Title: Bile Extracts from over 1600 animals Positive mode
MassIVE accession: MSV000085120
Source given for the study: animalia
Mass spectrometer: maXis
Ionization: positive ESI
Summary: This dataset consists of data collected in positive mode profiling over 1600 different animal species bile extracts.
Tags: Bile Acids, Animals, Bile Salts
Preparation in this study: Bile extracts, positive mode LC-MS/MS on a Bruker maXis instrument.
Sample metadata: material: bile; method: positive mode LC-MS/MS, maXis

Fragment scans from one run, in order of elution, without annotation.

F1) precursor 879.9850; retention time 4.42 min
502.296   448, 520.225   145, 520.306   1000, 521.318   274, 538.319   452, 539.315   158, 556.332   457, 557.327   157, 574.339   216, 578.314   178, 596.326   641, 597.326   225, 612.290   132, 618.309   127

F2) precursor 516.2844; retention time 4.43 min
126.024   1000, 147.121   331, 157.102   759, 159.115   375, 196.029   344, 199.150   324, 227.150   320, 249.162   328, 251.181   485, 255.211   727, 257.227   518, 317.220   296, 337.253   464, 462.267   398

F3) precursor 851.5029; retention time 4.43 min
502.299   474, 503.303   199, 518.297   328, 519.294   123, 520.305   1000, 521.312   427, 522.312   200, 538.318   407, 539.325   141, 556.332   510, 557.334   158, 574.341   264, 575.344   125, 596.327   149

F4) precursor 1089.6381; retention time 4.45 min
500.281   159, 502.302   375, 503.303   147, 516.298   355, 518.289   432, 520.311   1000, 521.309   525, 538.318   344, 556.272   181, 556.332   593, 557.332   156, 574.337   180, 575.346   144, 596.332   141

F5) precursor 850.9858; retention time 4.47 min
126.022   112, 251.180   119, 253.194   164, 500.282   139, 502.298   527, 503.299   161, 518.296   290, 520.309   1000, 521.308   374, 522.315   143, 538.317   231, 556.324   226, 578.307   115, 596.326   110

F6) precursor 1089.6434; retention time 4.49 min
253.194   109, 502.301   286, 503.303   155, 516.278   128, 518.289   154, 520.309   1000, 521.305   292, 522.307   159, 538.309   563, 539.319   168, 556.331   505, 557.333   184, 574.345   284, 596.321   212

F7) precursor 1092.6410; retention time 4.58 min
502.295   247, 518.285   180, 519.300   145, 520.306   1000, 521.313   396, 536.307   279, 538.313   528, 539.280   142, 539.327   207, 556.328   654, 557.328   207, 574.338   310, 575.341   210, 596.311   139

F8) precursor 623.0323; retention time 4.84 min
289.943   61, 331.954   129, 351.957   79, 393.971   222, 413.974   144, 415.971   124, 455.987   191, 457.984   62, 475.992   221, 477.989   382, 540.005   1000, 541.008   136, 558.017   342, 623.031   986

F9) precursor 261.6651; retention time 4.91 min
95.089   121, 105.073   118, 107.089   115, 109.104   187, 119.087   93, 126.024   1000, 131.087   131, 133.103   120, 135.120   92, 145.104   125, 149.133   146, 161.136   113, 187.149   142, 215.182   118

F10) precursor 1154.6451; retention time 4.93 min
522.321   124, 562.319   131, 563.330   58, 578.293   100, 580.327   1000, 581.330   313, 582.331   106, 596.323   254, 597.318   95, 602.308   252, 603.312   70, 1081.592   177, 1082.570   74, 1154.639   59

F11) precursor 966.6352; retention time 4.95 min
126.023   26, 236.059   57, 264.088   31, 323.268   34, 379.298   38, 504.313   225, 505.317   67, 522.324   1000, 523.326   317, 524.327   79, 540.335   176, 541.338   55, 558.347   197, 559.347   50

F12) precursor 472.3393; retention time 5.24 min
95.095   60, 123.082   49, 134.113   68, 149.136   72, 165.132   54, 184.077   50, 197.082   153, 214.176   59, 215.170   55, 277.036   71, 415.192   55, 431.282   58, 436.249   60, 472.338   1000
